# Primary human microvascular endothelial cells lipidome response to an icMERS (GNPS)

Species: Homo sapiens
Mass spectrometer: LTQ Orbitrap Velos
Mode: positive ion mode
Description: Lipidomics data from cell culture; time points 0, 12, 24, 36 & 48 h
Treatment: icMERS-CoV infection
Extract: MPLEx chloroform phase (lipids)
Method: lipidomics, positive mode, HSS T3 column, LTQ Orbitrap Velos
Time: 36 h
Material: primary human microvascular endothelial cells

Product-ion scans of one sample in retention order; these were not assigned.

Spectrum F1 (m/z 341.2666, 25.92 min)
Product m/z & int (%) \\
117.0395 & 26 \\
229.2139 & 43 \\
267.2490 & 13 \\
281.3020 & 37 \\
283.3333 & 11 \\
285.2903 & 26 \\
296.3364 & 11 \\
299.2901 & 83 \\
323.3671 & 100 \\
324.2404 & 13 \\

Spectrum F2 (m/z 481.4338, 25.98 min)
Product m/z & int (%) \\
393.4066 & 10 \\
417.4764 & 7 \\
421.4120 & 8 \\
423.3852 & 10 \\
425.3764 & 7 \\
435.4367 & 16 \\
445.4721 & 17 \\
463.4593 & 100 \\
464.4168 & 36 \\
481.4289 & 58 \\

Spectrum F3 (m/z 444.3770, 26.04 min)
Product m/z & int (%) \\
223.2156 & 34 \\
224.1761 & 24 \\
257.3195 & 11 \\
318.1418 & 19 \\
345.2845 & 16 \\
388.2571 & 44 \\
389.2799 & 52 \\
426.4578 & 100 \\
427.4084 & 67 \\
435.9930 & 28 \\

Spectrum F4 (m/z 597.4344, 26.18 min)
Product m/z & int (%) \\
284.2689 & 31 \\
297.2768 & 36 \\
298.2820 & 45 \\
308.1916 & 32 \\
495.3354 & 40 \\
512.3855 & 33 \\
513.3399 & 82 \\
513.3927 & 38 \\
523.3381 & 30 \\
579.3972 & 100 \\

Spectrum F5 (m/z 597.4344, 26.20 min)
Product m/z & int (%) \\
579.4994 & 19 \\
580.4403 & 100 \\

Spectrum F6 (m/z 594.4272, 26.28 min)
Product m/z & int (%) \\
291.1932 & 16 \\
375.2502 & 15 \\
376.2582 & 34 \\
384.2268 & 13 \\
426.3100 & 23 \\
468.2831 & 4 \\
510.3672 & 100 \\
594.4238 & 21 \\

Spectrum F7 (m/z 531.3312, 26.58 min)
Product m/z & int (%) \\
140.1064 & 24 \\
250.1772 & 5 \\
265.1759 & 15 \\
309.1607 & 7 \\
377.3006 & 11 \\
404.2745 & 11 \\
419.1956 & 5 \\
419.2989 & 100 \\
473.3933 & 11 \\
475.2588 & 35 \\

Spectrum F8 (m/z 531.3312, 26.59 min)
Product m/z & int (%) \\
377.3448 & 5 \\
419.3347 & 100 \\
471.4163 & 5 \\
473.4249 & 12 \\
475.2775 & 61 \\
495.3940 & 5 \\
513.4070 & 48 \\
514.4044 & 10 \\

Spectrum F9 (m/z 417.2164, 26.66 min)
Product m/z & int (%) \\
319.1713 & 6 \\
361.1442 & 100 \\
361.8591 & 4 \\
363.1799 & 8 \\
375.1588 & 8 \\
399.3522 & 13 \\

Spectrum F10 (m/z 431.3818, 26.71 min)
Product m/z & int (%) \\
163.1534 & 11 \\
173.0812 & 23 \\
191.1376 & 9 \\
209.1582 & 13 \\
226.2015 & 10 \\
228.1849 & 33 \\
244.1626 & 100 \\
311.3210 & 27 \\
312.3148 & 28 \\
413.3549 & 28 \\

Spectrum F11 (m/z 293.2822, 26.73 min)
Product m/z & int (%) \\
95.0849 & 27 \\
97.1005 & 22 \\
109.1006 & 42 \\
121.1006 & 23 \\
123.1163 & 43 \\
125.0956 & 26 \\
149.1319 & 24 \\
167.1424 & 25 \\
191.1789 & 20 \\
293.2798 & 100 \\

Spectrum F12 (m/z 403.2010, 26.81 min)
Product m/z & int (%) \\
217.1209 & 17 \\
291.2532 & 5 \\
329.1897 & 7 \\
347.1567 & 100 \\
348.1767 & 6 \\
357.4230 & 6 \\
367.4041 & 6 \\
384.4389 & 7 \\
385.3474 & 82 \\
386.3563 & 7 \\

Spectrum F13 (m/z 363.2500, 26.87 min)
Product m/z & int (%) \\
109.0796 & 9 \\
123.1131 & 9 \\
149.0510 & 12 \\
247.2314 & 44 \\
251.1564 & 64 \\
265.2192 & 16 \\
293.2420 & 11 \\
305.2950 & 14 \\
307.1640 & 42 \\
345.3379 & 100 \\

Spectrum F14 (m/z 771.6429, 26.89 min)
Product m/z & int (%) \\
407.9995 & 12 \\
659.6367 & 16 \\
673.5759 & 10 \\
711.6012 & 16 \\
713.6803 & 15 \\
735.7679 & 14 \\
736.5897 & 100 \\
753.5871 & 56 \\
754.5773 & 25 \\
762.5631 & 36 \\

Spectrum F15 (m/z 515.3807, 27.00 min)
Product m/z & int (%) \\
109.1010 & 4 \\
291.0768 & 5 \\
347.1390 & 28 \\
347.2910 & 7 \\
385.1901 & 19 \\
403.2015 & 55 \\
441.2530 & 70 \\
443.3879 & 7 \\
459.2641 & 100 \\

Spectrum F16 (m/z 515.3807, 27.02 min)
Product m/z & int (%) \\
403.4146 & 10 \\
441.3100 & 24 \\
459.3058 & 100 \\
497.3800 & 30 \\
498.4916 & 6 \\

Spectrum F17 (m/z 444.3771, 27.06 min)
Product m/z & int (%) \\
165.1642 & 9 \\
177.0337 & 11 \\
224.1179 & 15 \\
300.3391 & 21 \\
345.2738 & 18 \\
386.4045 & 16 \\
388.2688 & 28 \\
409.4633 & 11 \\
426.3555 & 100 \\
427.3950 & 39 \\

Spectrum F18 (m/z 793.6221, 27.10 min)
Product m/z & int (%) \\
408.3045 & 100 \\
608.7615 & 56 \\
714.7563 & 26 \\
721.2322 & 19 \\
733.5005 & 19 \\
735.6603 & 31 \\
762.3031 & 24 \\
775.6987 & 80 \\
776.5891 & 60 \\
781.9894 & 21 \\

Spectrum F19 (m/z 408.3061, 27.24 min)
Product m/z & int (%) \\
220.1970 & 18 \\
221.1554 & 91 \\
222.2055 & 21 \\
249.1775 & 34 \\
250.1869 & 100 \\
266.1804 & 74 \\
362.3332 & 62 \\
390.3695 & 39 \\
391.3531 & 14 \\
406.3154 & 36 \\

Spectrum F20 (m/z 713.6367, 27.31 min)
Product m/z & int (%) \\
309.3223 & 20 \\
429.3948 & 21 \\
601.5449 & 26 \\
602.5809 & 17 \\
637.6052 & 18 \\
653.5493 & 17 \\
655.5624 & 21 \\
677.9891 & 22 \\
695.6744 & 100 \\
696.5716 & 58 \\

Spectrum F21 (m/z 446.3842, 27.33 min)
Product m/z & int (%) \\
206.2444 & 18 \\
226.1792 & 83 \\
346.3588 & 26 \\
355.3557 & 19 \\
373.2260 & 13 \\
390.3090 & 19 \\
391.3494 & 18 \\
428.3795 & 85 \\
429.3029 & 100 \\
430.2017 & 35 \\

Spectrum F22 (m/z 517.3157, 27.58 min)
Product m/z & int (%) \\
377.2439 & 15 \\
405.4630 & 10 \\
443.3589 & 14 \\
459.3771 & 15 \\
460.2396 & 9 \\
461.2424 & 49 \\
481.5505 & 12 \\
498.7855 & 11 \\
499.4519 & 100 \\
500.3328 & 26 \\

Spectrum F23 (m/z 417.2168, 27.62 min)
Product m/z & int (%) \\
361.1990 & 100 \\
363.1648 & 8 \\
375.2033 & 8 \\
399.3245 & 15 \\

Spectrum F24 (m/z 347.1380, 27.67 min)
Product m/z & int (%) \\
202.2183 & 4 \\
289.3001 & 6 \\
291.0959 & 100 \\
329.2893 & 22 \\

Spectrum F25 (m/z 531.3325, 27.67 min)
Product m/z & int (%) \\
140.1064 & 21 \\
250.1765 & 11 \\
265.1752 & 9 \\
377.3011 & 15 \\
404.2750 & 12 \\
419.2984 & 100 \\
446.3588 & 8 \\
473.3943 & 8 \\
475.2583 & 37 \\

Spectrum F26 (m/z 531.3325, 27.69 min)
Product m/z & int (%) \\
250.1939 & 7 \\
377.4368 & 6 \\
419.2883 & 100 \\
446.2969 & 11 \\
471.3966 & 5 \\
473.4212 & 9 \\
475.2771 & 61 \\
495.5334 & 7 \\
513.4724 & 43 \\
514.4492 & 6 \\

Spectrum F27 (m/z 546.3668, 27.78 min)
Product m/z & int (%) \\
391.3925 & 27 \\
486.4166 & 10 \\
487.5035 & 16 \\
488.4890 & 11 \\
490.2999 & 10 \\
510.4717 & 12 \\
511.4778 & 24 \\
527.6559 & 14 \\
528.5065 & 70 \\
529.4161 & 100 \\

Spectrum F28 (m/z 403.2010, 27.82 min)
Product m/z & int (%) \\
149.1015 & 5 \\
217.1067 & 16 \\
281.2054 & 5 \\
283.3004 & 6 \\
291.1927 & 6 \\
329.1998 & 6 \\
346.2341 & 10 \\
347.1603 & 100 \\
367.4510 & 4 \\
385.3510 & 74 \\

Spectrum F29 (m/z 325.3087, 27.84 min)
Product m/z & int (%) \\
95.0849 & 13 \\
97.1005 & 12 \\
109.1006 & 20 \\
111.1162 & 12 \\
123.1163 & 18 \\
137.1321 & 9 \\
149.1319 & 11 \\
289.2880 & 9 \\
307.2981 & 14 \\
325.3059 & 100 \\

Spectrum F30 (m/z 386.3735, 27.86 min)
Product m/z & int (%) \\
218.1252 & 5 \\
298.3076 & 4 \\
300.3245 & 15 \\
316.2336 & 4 \\
325.3281 & 29 \\
350.3753 & 10 \\
368.3870 & 100 \\

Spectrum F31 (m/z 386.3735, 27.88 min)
Product m/z & int (%) \\
325.3317 & 9 \\
330.3576 & 8 \\
341.1761 & 27 \\
368.3580 & 100 \\
369.3202 & 26 \\

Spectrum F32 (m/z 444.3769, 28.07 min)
Product m/z & int (%) \\
223.1333 & 16 \\
224.1096 & 13 \\
300.2793 & 20 \\
311.2673 & 86 \\
318.2423 & 18 \\
371.3796 & 16 \\
386.3681 & 18 \\
388.3178 & 41 \\
426.3155 & 100 \\
427.3391 & 80 \\

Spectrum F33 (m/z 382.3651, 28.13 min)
Product m/z & int (%) \\
340.3890 & 6 \\
354.4088 & 100 \\
364.3515 & 15 \\
365.3818 & 6 \\

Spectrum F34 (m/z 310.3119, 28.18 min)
Product m/z & int (%) \\
198.2250 & 4 \\
212.2379 & 5 \\
226.2433 & 5 \\
240.2956 & 5 \\
275.2940 & 55 \\
293.2989 & 100 \\

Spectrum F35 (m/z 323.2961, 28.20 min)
Product m/z & int (%) \\
183.1436 & 15 \\
197.1660 & 18 \\
211.1476 & 17 \\
225.1840 & 18 \\
239.2040 & 25 \\
249.2555 & 15 \\
253.2248 & 15 \\
277.2789 & 43 \\
287.2631 & 14 \\
305.2758 & 100 \\

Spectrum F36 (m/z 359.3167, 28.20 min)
Product m/z & int (%) \\
102.0907 & 4 \\
135.0796 & 5 \\
149.0592 & 7 \\
191.1059 & 100 \\
296.3307 & 7 \\
303.0762 & 11 \\

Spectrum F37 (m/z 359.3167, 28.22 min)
Product m/z & int (%) \\
191.1492 & 9 \\
341.3557 & 100 \\

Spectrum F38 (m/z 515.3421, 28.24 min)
Product m/z & int (%) \\
347.1375 & 4 \\
385.1897 & 4 \\
403.2013 & 24 \\
403.3044 & 5 \\
441.2531 & 34 \\
459.2642 & 100 \\
497.3154 & 5 \\

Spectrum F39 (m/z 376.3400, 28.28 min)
Product m/z & int (%) \\
110.0595 & 40 \\
236.1998 & 59 \\
250.1792 & 100 \\
292.2021 & 7 \\
293.1831 & 13 \\
302.1843 & 18 \\
321.1237 & 13 \\
358.2444 & 8 \\
358.3087 & 6 \\

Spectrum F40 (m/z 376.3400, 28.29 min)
Product m/z & int (%) \\
110.0641 & 11 \\
236.1259 & 39 \\
250.1577 & 90 \\
293.2355 & 6 \\
320.2858 & 6 \\
321.1279 & 24 \\
334.2916 & 6 \\
341.1903 & 8 \\
358.3098 & 38 \\
359.2590 & 100 \\

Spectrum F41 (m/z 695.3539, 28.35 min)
Product m/z & int (%) \\
102.1271 & 100 \\
123.0410 & 6 \\
162.0922 & 14 \\
184.0716 & 8 \\
310.3106 & 5 \\
311.2925 & 36 \\
312.2971 & 38 \\
428.3544 & 5 \\

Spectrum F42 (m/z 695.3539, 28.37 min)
Product m/z & int (%) \\
311.2757 & 12 \\
428.4248 & 14 \\
429.4677 & 12 \\
635.5750 & 14 \\
637.5896 & 12 \\
639.4714 & 18 \\
649.7248 & 9 \\
660.6404 & 11 \\
677.5615 & 51 \\
678.5605 & 100 \\

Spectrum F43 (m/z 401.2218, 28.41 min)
Product m/z & int (%) \\
311.3109 & 31 \\
312.3629 & 10 \\
345.1511 & 100 \\
346.2453 & 10 \\
355.4285 & 4 \\
365.3209 & 6 \\
383.3130 & 49 \\
384.2668 & 7 \\

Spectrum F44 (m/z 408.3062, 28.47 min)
Product m/z & int (%) \\
182.9833 & 17 \\
221.0952 & 25 \\
250.1943 & 18 \\
266.2354 & 18 \\
295.1320 & 46 \\
296.1278 & 77 \\
361.3896 & 18 \\
362.4093 & 26 \\
390.3668 & 100 \\
391.3270 & 21 \\

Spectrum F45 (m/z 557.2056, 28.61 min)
Product m/z & int (%) \\
183.1616 & 8 \\
340.0349 & 9 \\
501.3618 & 5 \\
538.6865 & 9 \\
540.0326 & 100 \\
549.0222 & 5 \\

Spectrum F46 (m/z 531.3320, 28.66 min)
Product m/z & int (%) \\
250.1685 & 14 \\
377.2806 & 5 \\
419.3190 & 37 \\
446.4102 & 22 \\
457.2559 & 9 \\
473.3546 & 12 \\
475.2774 & 100 \\
496.4474 & 6 \\
513.4314 & 66 \\
514.4125 & 11 \\

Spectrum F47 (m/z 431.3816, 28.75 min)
Product m/z & int (%) \\
163.1509 & 13 \\
173.1296 & 22 \\
181.1331 & 11 \\
198.1881 & 11 \\
209.1382 & 10 \\
227.1700 & 15 \\
228.1847 & 56 \\
244.1224 & 100 \\
375.2305 & 9 \\
413.3736 & 18 \\

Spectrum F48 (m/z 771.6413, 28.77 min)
Product m/z & int (%) \\
228.1918 & 16 \\
408.2407 & 12 \\
417.3423 & 12 \\
473.2557 & 74 \\
474.2961 & 100 \\
659.5508 & 19 \\
711.8732 & 11 \\
753.7907 & 58 \\
754.5616 & 35 \\
771.6356 & 68 \\

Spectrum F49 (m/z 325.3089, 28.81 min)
Product m/z & int (%) \\
95.0850 & 19 \\
97.1006 & 23 \\
109.1007 & 33 \\
111.1163 & 21 \\
123.1164 & 25 \\
125.1320 & 11 \\
137.1321 & 15 \\
149.1319 & 15 \\
307.2985 & 24 \\
325.3049 & 100 \\

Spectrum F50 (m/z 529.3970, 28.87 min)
Product m/z & int (%) \\
355.3609 & 7 \\
417.3493 & 7 \\
455.2837 & 17 \\
469.4707 & 7 \\
471.4022 & 8 \\
473.3488 & 46 \\
493.4613 & 13 \\
494.4772 & 7 \\
511.4531 & 100 \\
512.3857 & 35 \\

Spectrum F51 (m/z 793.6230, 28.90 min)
Product m/z & int (%) \\
221.1956 & 15 \\
408.3849 & 18 \\
606.5965 & 16 \\
608.5684 & 100 \\
653.5582 & 17 \\
735.7390 & 30 \\
741.4349 & 18 \\
757.6890 & 23 \\
775.5388 & 92 \\
776.6121 & 59 \\

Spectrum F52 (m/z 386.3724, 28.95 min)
Product m/z & int (%) \\
325.3964 & 5 \\
330.2662 & 7 \\
331.3595 & 5 \\
341.3735 & 47 \\
350.3083 & 6 \\
354.3765 & 6 \\
368.3811 & 100 \\
369.4188 & 32 \\

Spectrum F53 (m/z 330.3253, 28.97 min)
Product m/z & int (%) \\
312.3376 & 24 \\
313.3434 & 100 \\

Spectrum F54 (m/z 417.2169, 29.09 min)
Product m/z & int (%) \\
319.1709 & 6 \\
361.1624 & 100 \\
363.2505 & 12 \\
375.2263 & 8 \\
399.3178 & 20 \\
400.3521 & 4 \\

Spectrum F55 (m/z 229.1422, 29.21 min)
Product m/z & int (%) \\
129.0763 & 10 \\
155.1125 & 19 \\
159.1956 & 5 \\
169.2122 & 16 \\
171.1550 & 9 \\
173.1868 & 22 \\
185.2393 & 8 \\
194.2098 & 100 \\
211.2263 & 27 \\
212.2707 & 98 \\

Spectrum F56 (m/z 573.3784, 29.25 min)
Product m/z & int (%) \\
95.0846 & 44 \\
102.1272 & 56 \\
123.1151 & 34 \\
166.8557 & 31 \\
172.8095 & 33 \\
185.1330 & 33 \\
204.1012 & 48 \\
342.7949 & 31 \\
419.3471 & 45 \\
461.3439 & 100 \\

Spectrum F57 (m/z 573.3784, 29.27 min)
Product m/z & int (%) \\
461.3828 & 23 \\
485.4457 & 16 \\
514.4503 & 14 \\
515.4366 & 32 \\
517.3596 & 26 \\
554.6860 & 28 \\
555.4715 & 100 \\
556.4592 & 28 \\
564.2233 & 94 \\
564.8877 & 17 \\

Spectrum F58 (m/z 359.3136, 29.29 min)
Product m/z & int (%) \\
191.1137 & 20 \\
303.1998 & 8 \\
341.3075 & 100 \\
342.3941 & 8 \\
359.3178 & 51 \\

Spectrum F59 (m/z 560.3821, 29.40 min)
Product m/z & int (%) \\
227.1996 & 5 \\
309.2772 & 7 \\
347.1393 & 5 \\
403.2015 & 80 \\
421.3997 & 6 \\
448.4106 & 5 \\
459.2640 & 100 \\
515.3257 & 45 \\

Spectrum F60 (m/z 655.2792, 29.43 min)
Product m/z & int (%) \\
95.0845 & 5 \\
108.8645 & 4 \\
133.0860 & 8 \\
197.8441 & 5 \\
311.2927 & 81 \\
312.2965 & 100 \\
543.1877 & 16 \\
574.3617 & 4 \\
599.2515 & 23 \\
629.6255 & 4 \\

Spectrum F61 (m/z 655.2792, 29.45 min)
Product m/z & int (%) \\
599.4178 & 8 \\
610.4806 & 4 \\
637.6500 & 13 \\
638.3602 & 100 \\

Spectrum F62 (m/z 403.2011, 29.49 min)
Product m/z & int (%) \\
291.1084 & 5 \\
329.2555 & 12 \\
346.2913 & 6 \\
347.1581 & 100 \\
384.4018 & 12 \\
385.3508 & 37 \\

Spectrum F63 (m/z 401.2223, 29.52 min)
Product m/z & int (%) \\
233.1465 & 5 \\
257.2296 & 11 \\
311.3239 & 6 \\
345.1907 & 78 \\
346.2008 & 7 \\
355.3400 & 5 \\
365.3715 & 20 \\
383.3680 & 100 \\
384.3633 & 5 \\

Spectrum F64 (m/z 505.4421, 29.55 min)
Product m/z & int (%) \\
281.1955 & 30 \\
351.3446 & 4 \\
393.3299 & 100 \\
487.5122 & 12 \\
488.3762 & 7 \\

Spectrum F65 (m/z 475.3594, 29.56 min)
Product m/z & int (%) \\
195.1372 & 25 \\
196.1406 & 19 \\
325.3089 & 18 \\
326.3123 & 10 \\
362.1582 & 15 \\
363.1609 & 27 \\
418.2206 & 29 \\
419.2233 & 100 \\

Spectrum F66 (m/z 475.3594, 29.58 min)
Product m/z & int (%) \\
418.2671 & 12 \\
419.2621 & 44 \\
456.9142 & 4 \\
457.7461 & 15 \\
458.3952 & 100 \\

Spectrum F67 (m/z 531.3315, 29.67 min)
Product m/z & int (%) \\
419.4004 & 8 \\
446.4764 & 5 \\
473.5419 & 8 \\
474.4137 & 12 \\
475.3097 & 100 \\
495.4694 & 5 \\
512.8054 & 5 \\
513.5229 & 32 \\
514.5079 & 7 \\

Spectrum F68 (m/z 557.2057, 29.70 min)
Product m/z & int (%) \\
339.9198 & 12 \\
501.1977 & 13 \\
538.7196 & 8 \\
539.5654 & 53 \\
540.1848 & 100 \\
548.9480 & 6 \\

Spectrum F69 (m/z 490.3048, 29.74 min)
Product m/z & int (%) \\
233.1522 & 11 \\
234.1556 & 11 \\
252.1666 & 11 \\
253.1697 & 7 \\
309.2776 & 42 \\
321.1225 & 10 \\
322.1264 & 14 \\
377.1857 & 33 \\
378.1894 & 100 \\
434.2517 & 30 \\

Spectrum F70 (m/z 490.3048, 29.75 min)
Product m/z & int (%) \\
309.3509 & 7 \\
378.2940 & 5 \\
433.2883 & 15 \\
434.2831 & 62 \\
472.6562 & 21 \\
473.3909 & 100 \\

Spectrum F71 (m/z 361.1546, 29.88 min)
Product m/z & int (%) \\
151.1940 & 7 \\
235.1894 & 7 \\
263.1700 & 12 \\
277.2520 & 4 \\
305.1385 & 100 \\
306.0806 & 4 \\
307.1261 & 12 \\
319.1862 & 9 \\
343.3106 & 32 \\

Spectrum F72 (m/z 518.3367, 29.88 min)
Product m/z & int (%) \\
361.1551 & 13 \\
387.2062 & 7 \\
388.2101 & 22 \\
405.2092 & 9 \\
406.2150 & 13 \\
417.2173 & 100 \\
444.2726 & 19 \\
462.2815 & 20 \\
473.2796 & 51 \\
518.3417 & 9 \\

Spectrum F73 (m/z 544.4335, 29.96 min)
Product m/z & int (%) \\
390.3164 & 7 \\
431.4159 & 10 \\
432.3094 & 11 \\
457.3540 & 13 \\
487.1407 & 28 \\
488.2686 & 100 \\
499.3573 & 6 \\
509.3869 & 7 \\
526.3480 & 61 \\
527.3635 & 44 \\

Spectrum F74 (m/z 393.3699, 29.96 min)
Product m/z & int (%) \\
95.0848 & 17 \\
109.1006 & 43 \\
111.1163 & 10 \\
123.1163 & 28 \\
137.1319 & 16 \\
151.1476 & 24 \\
335.3296 & 19 \\
351.3606 & 16 \\
376.2585 & 12 \\
393.3660 & 100 \\

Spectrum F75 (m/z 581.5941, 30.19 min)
Product m/z & int (%) \\
227.1882 & 69 \\
228.1891 & 10 \\
255.2266 & 5 \\
284.2921 & 15 \\
298.2989 & 100 \\
507.4250 & 4 \\
525.1707 & 14 \\
563.4465 & 10 \\
564.4999 & 7 \\
572.9857 & 6 \\

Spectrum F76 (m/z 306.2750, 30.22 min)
Product m/z & int (%) \\
123.1438 & 14 \\
138.1402 & 11 \\
179.0932 & 27 \\
180.2277 & 24 \\
193.2307 & 20 \\
222.2488 & 15 \\
250.8488 & 83 \\
271.2415 & 15 \\
288.2888 & 100 \\
289.2456 & 31 \\

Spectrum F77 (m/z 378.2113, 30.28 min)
Product m/z & int (%) \\
97.0801 & 10 \\
99.1133 & 11 \\
115.1169 & 12 \\
191.2287 & 11 \\
294.1506 & 14 \\
308.1071 & 18 \\
321.3135 & 21 \\
322.2071 & 29 \\
360.2711 & 100 \\
361.3766 & 95 \\

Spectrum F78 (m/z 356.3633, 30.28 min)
Product m/z & int (%) \\
100.0749 & 5 \\
295.2985 & 100 \\
296.3297 & 7 \\
297.3054 & 6 \\
300.1660 & 5 \\
300.3249 & 6 \\
326.3416 & 9 \\
328.3440 & 5 \\
338.3423 & 59 \\
338.3693 & 44 \\

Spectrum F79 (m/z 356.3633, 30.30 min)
Product m/z & int (%) \\
310.3488 & 10 \\
338.3713 & 100 \\
339.3680 & 13 \\

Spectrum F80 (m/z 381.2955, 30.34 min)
Product m/z & int (%) \\
95.0991 & 2 \\
109.0591 & 2 \\
123.0953 & 5 \\
151.1915 & 2 \\
237.2416 & 2 \\
325.3270 & 8 \\
335.3479 & 5 \\
349.3390 & 2 \\
363.3359 & 25 \\
381.3009 & 100 \\

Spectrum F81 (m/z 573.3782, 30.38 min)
Product m/z & int (%) \\
286.2537 & 28 \\
287.3384 & 33 \\
461.3100 & 17 \\
513.5341 & 7 \\
515.5485 & 8 \\
517.3864 & 6 \\
537.5386 & 6 \\
554.5875 & 9 \\
555.4333 & 100 \\
556.4815 & 8 \\

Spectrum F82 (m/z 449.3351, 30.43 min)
Product m/z & int (%) \\
123.0796 & 7 \\
165.2060 & 6 \\
389.3365 & 10 \\
391.4379 & 14 \\
393.2586 & 14 \\
403.3169 & 4 \\
413.3347 & 12 \\
431.3665 & 100 \\
432.2729 & 5 \\

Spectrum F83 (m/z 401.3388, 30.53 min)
Product m/z & int (%) \\
175.1229 & 4 \\
257.2547 & 6 \\
271.2705 & 5 \\
345.2140 & 26 \\
346.3004 & 4 \\
355.4059 & 8 \\
365.3699 & 49 \\
383.3707 & 100 \\
384.3804 & 5 \\

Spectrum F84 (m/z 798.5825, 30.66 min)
Product m/z & int (%) \\
184.0725 & 100 \\
195.0017 & 24 \\
227.2020 & 6 \\
339.2899 & 7 \\
340.2937 & 9 \\
432.3680 & 5 \\
459.2458 & 14 \\
460.2474 & 12 \\
480.9875 & 6 \\
613.4848 & 5 \\

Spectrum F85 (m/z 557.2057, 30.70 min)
Product m/z & int (%) \\
183.1603 & 7 \\
340.0885 & 9 \\
500.2736 & 6 \\
501.3254 & 15 \\
538.4545 & 9 \\
539.9575 & 100 \\

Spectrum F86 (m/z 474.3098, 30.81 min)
Product m/z & int (%) \\
325.3392 & 10 \\
362.2462 & 9 \\
418.2574 & 100 \\
457.3784 & 65 \\

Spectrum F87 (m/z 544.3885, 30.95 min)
Product m/z & int (%) \\
113.0093 & 24 \\
227.0841 & 32 \\
342.3291 & 41 \\
343.3302 & 31 \\
390.1898 & 47 \\
401.2227 & 93 \\
431.2021 & 34 \\
432.2007 & 95 \\
457.2808 & 66 \\
488.3030 & 100 \\

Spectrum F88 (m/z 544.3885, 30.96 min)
Product m/z & int (%) \\
432.3206 & 10 \\
439.3861 & 13 \\
457.1632 & 30 \\
486.4867 & 10 \\
487.4040 & 21 \\
488.3031 & 100 \\
509.4183 & 13 \\
525.4165 & 8 \\
526.4227 & 56 \\
527.3641 & 38 \\

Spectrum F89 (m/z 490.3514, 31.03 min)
Product m/z & int (%) \\
206.1618 & 7 \\
233.1529 & 8 \\
234.1561 & 15 \\
235.1588 & 9 \\
252.1672 & 12 \\
321.1242 & 13 \\
322.1270 & 21 \\
377.1862 & 37 \\
378.1895 & 100 \\
434.2525 & 24 \\

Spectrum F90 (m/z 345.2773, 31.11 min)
Product m/z & int (%) \\
149.1512 & 8 \\
191.1877 & 6 \\
201.0958 & 100 \\
205.1863 & 7 \\
217.1228 & 6 \\
219.1142 & 20 \\
233.1522 & 10 \\
243.1860 & 17 \\
251.2425 & 22 \\
327.3271 & 27 \\

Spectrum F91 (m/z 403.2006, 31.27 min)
Product m/z & int (%) \\
291.2072 & 4 \\
329.2648 & 14 \\
347.1357 & 100 \\
366.3397 & 21 \\
367.3138 & 6 \\
384.3719 & 39 \\
385.3367 & 33 \\

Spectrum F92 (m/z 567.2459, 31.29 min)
Product m/z & int (%) \\
284.3050 & 100 \\
311.3480 & 5 \\
321.8409 & 5 \\
507.5079 & 6 \\
511.3290 & 7 \\
548.6652 & 8 \\
549.6175 & 54 \\
550.4684 & 43 \\

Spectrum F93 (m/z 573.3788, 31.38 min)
Product m/z & int (%) \\
287.2981 & 18 \\
419.4669 & 4 \\
461.4622 & 12 \\
499.2293 & 4 \\
513.3615 & 5 \\
515.5355 & 15 \\
517.4196 & 6 \\
555.3867 & 100 \\
556.4518 & 14 \\

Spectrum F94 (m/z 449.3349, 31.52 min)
Product m/z & int (%) \\
123.0887 & 6 \\
389.3672 & 11 \\
391.4127 & 16 \\
393.3853 & 11 \\
403.4500 & 5 \\
413.5031 & 16 \\
421.4131 & 4 \\
430.7735 & 7 \\
431.4372 & 100 \\
432.4297 & 5 \\

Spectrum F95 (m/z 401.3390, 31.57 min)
Product m/z & int (%) \\
175.1471 & 5 \\
257.1998 & 7 \\
271.1791 & 6 \\
355.3284 & 5 \\
365.3383 & 51 \\
383.3137 & 100 \\
401.3365 & 55 \\

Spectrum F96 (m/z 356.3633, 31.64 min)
Product m/z & int (%) \\
102.0544 & 7 \\
282.2783 & 13 \\
295.2985 & 30 \\
296.3306 & 11 \\
300.3257 & 7 \\
310.3093 & 8 \\
310.3453 & 10 \\
314.3409 & 13 \\
326.3407 & 10 \\
338.3404 & 100 \\

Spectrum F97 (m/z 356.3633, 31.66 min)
Product m/z & int (%) \\
282.2745 & 5 \\
295.3002 & 12 \\
296.2845 & 4 \\
300.3468 & 6 \\
311.3872 & 4 \\
338.3633 & 100 \\
339.3488 & 16 \\

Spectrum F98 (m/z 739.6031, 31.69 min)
Product m/z & int (%) \\
95.0846 & 9 \\
155.0099 & 19 \\
175.1181 & 7 \\
184.0700 & 9 \\
211.0358 & 11 \\
216.1222 & 10 \\
242.2109 & 19 \\
255.1230 & 8 \\
399.2943 & 100 \\
665.5554 & 12 \\

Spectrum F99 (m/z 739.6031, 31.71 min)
Product m/z & int (%) \\
399.3556 & 54 \\
607.6169 & 11 \\
641.5859 & 13 \\
663.5729 & 11 \\
665.6830 & 34 \\
680.6957 & 15 \\
681.7029 & 12 \\
721.6558 & 100 \\
722.5851 & 31 \\
730.9993 & 20 \\

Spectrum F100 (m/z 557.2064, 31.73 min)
Product m/z & int (%) \\
183.1980 & 9 \\
339.9580 & 9 \\
378.4455 & 12 \\
500.4662 & 4 \\
501.3471 & 14 \\
538.6793 & 10 \\
539.9889 & 100 \\

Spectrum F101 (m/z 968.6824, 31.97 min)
Product m/z & int (%) \\
227.1646 & 100 \\
255.2030 & 6 \\
487.2808 & 5 \\
531.4712 & 4 \\
594.2013 & 17 \\
612.1660 & 6 \\
951.5068 & 21 \\

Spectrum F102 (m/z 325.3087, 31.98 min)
Product m/z & int (%) \\
95.0848 & 13 \\
97.1005 & 10 \\
109.1006 & 12 \\
111.1163 & 9 \\
123.1163 & 8 \\
135.0798 & 7 \\
135.1162 & 8 \\
289.2878 & 9 \\
307.2979 & 39 \\
325.3058 & 100 \\

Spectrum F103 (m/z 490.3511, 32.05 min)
Product m/z & int (%) \\
206.1608 & 9 \\
233.1524 & 14 \\
234.1564 & 16 \\
235.1594 & 9 \\
252.1667 & 16 \\
321.1238 & 12 \\
322.1275 & 13 \\
377.1861 & 40 \\
378.1894 & 100 \\
434.2510 & 29 \\

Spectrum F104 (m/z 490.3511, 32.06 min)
Product m/z & int (%) \\
433.3506 & 10 \\
434.2772 & 42 \\
455.4156 & 4 \\
472.6900 & 20 \\
473.3829 & 100 \\

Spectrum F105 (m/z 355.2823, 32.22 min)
Product m/z & int (%) \\
113.1263 & 14 \\
130.9899 & 40 \\
233.2510 & 36 \\
243.2987 & 90 \\
267.1536 & 13 \\
281.3313 & 20 \\
299.2054 & 100 \\
309.3866 & 20 \\
327.3761 & 57 \\
337.3434 & 97 \\

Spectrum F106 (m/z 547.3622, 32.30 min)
Product m/z & int (%) \\
475.4242 & 6 \\
487.4788 & 5 \\
489.4918 & 7 \\
491.3085 & 14 \\
511.5321 & 5 \\
528.4484 & 7 \\
529.4669 & 45 \\
530.4528 & 100 \\
531.0754 & 6 \\

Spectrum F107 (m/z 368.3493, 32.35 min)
Product m/z & int (%) \\
95.0848 & 3 \\
282.3145 & 9 \\
298.3091 & 19 \\
309.3143 & 8 \\
310.3089 & 9 \\
323.3297 & 12 \\
337.3085 & 6 \\
340.3561 & 39 \\
350.3400 & 38 \\
368.3534 & 100 \\

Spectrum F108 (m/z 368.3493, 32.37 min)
Product m/z & int (%) \\
298.3051 & 14 \\
310.3383 & 9 \\
337.2280 & 11 \\
340.3622 & 42 \\
350.3323 & 100 \\
351.1403 & 7 \\

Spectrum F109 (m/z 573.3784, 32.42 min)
Product m/z & int (%) \\
270.3276 & 6 \\
287.3593 & 7 \\
513.2567 & 4 \\
515.4391 & 13 \\
517.3875 & 9 \\
555.3223 & 100 \\
556.3177 & 11 \\

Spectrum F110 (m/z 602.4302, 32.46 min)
Product m/z & int (%) \\
515.4242 & 93 \\
544.4050 & 17 \\
546.4168 & 39 \\
557.4708 & 41 \\
567.6467 & 23 \\
582.9055 & 14 \\
583.6756 & 42 \\
584.5886 & 89 \\
585.4317 & 100 \\
593.4086 & 20 \\

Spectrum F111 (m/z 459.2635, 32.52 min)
Product m/z & int (%) \\
403.1861 & 100 \\

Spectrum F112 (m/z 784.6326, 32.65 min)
Product m/z & int (%) \\
270.3146 & 100 \\
403.2018 & 37 \\
459.2642 & 31 \\
515.3259 & 9 \\

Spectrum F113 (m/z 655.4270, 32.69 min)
Product m/z & int (%) \\
328.3373 & 5 \\
597.5347 & 5 \\
599.2655 & 7 \\
620.5403 & 4 \\
638.2241 & 100 \\

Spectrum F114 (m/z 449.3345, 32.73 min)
Product m/z & int (%) \\
123.0811 & 7 \\
151.1976 & 5 \\
165.1947 & 4 \\
389.3716 & 8 \\
391.4647 & 22 \\
393.3215 & 5 \\
403.3147 & 4 \\
413.4227 & 8 \\
431.4251 & 100 \\
432.3132 & 4 \\

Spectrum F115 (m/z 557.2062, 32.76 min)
Product m/z & int (%) \\
183.1532 & 11 \\
339.9979 & 10 \\
501.3257 & 37 \\
538.8170 & 9 \\
540.0739 & 100 \\

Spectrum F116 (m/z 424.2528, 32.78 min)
Product m/z & int (%) \\
284.1786 & 5 \\
364.4077 & 7 \\
368.2887 & 8 \\
369.3002 & 6 \\
378.3753 & 23 \\
382.4111 & 5 \\
405.3682 & 5 \\
406.3641 & 100 \\
407.3324 & 12 \\
409.4807 & 5 \\

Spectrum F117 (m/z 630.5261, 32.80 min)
Product m/z & int (%) \\
475.4034 & 7 \\
476.3952 & 13 \\
518.4108 & 100 \\
519.3868 & 17 \\

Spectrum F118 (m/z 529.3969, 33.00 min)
Product m/z & int (%) \\
267.1133 & 5 \\
361.1550 & 12 \\
417.2170 & 100 \\
473.2793 & 60 \\
